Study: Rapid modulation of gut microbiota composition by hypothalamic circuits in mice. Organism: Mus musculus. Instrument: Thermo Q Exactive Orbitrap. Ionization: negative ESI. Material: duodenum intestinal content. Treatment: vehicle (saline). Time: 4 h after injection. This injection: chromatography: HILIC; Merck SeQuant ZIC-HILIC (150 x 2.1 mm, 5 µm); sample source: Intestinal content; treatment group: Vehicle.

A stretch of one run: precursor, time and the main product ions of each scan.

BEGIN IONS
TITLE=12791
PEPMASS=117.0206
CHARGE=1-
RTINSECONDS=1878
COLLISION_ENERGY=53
73.0298 999
90.0106 162
99.9270 470
117.0212 359
END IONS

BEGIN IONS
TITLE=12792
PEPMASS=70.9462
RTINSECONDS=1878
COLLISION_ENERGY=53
51.1969 887
51.5013 746
53.0031 989
59.8032 999
63.5188 854
END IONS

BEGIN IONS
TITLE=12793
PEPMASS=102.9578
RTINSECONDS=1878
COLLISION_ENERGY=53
52.4572 532
53.4560 336
54.6049 344
57.4876 348
61.9885 999
67.6605 342
88.8032 374
89.8307 428
95.3892 465
96.7547 369
END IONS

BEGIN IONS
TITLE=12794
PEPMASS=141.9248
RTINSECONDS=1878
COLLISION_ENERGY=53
66.4029 174
72.7825 167
79.1201 168
86.7050 176
99.9265 999
104.1810 199
109.9351 594
135.5447 181
END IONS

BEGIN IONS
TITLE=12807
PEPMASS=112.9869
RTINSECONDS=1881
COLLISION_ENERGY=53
68.9959 999
112.9871 34
END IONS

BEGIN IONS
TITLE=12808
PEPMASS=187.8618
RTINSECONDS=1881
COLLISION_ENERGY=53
61.9883 999
141.8695 411
159.8599 58
159.8802 392
END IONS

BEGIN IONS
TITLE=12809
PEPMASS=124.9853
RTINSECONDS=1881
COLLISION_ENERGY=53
54.9473 31
61.9883 999
67.9080 40
96.9611 170
104.9403 39
END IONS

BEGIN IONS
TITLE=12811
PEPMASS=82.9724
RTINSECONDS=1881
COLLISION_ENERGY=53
54.0714 916
70.5674 952
70.9224 999
END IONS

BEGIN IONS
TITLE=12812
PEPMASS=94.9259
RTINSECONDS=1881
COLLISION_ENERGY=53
52.1672 337
61.1973 334
62.4176 306
63.4303 323
86.7261 419
91.9896 718
94.9261 999
END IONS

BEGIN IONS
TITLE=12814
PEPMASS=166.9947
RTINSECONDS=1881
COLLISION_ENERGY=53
50.0815 131
55.6158 139
66.8045 135
68.9958 999
128.1406 151
END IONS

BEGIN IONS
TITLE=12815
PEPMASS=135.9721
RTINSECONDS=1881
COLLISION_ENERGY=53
61.9883 999
91.9885 80
91.9932 108
113.0925 70
135.9723 216
END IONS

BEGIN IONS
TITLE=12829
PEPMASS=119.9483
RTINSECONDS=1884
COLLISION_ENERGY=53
61.9883 999
END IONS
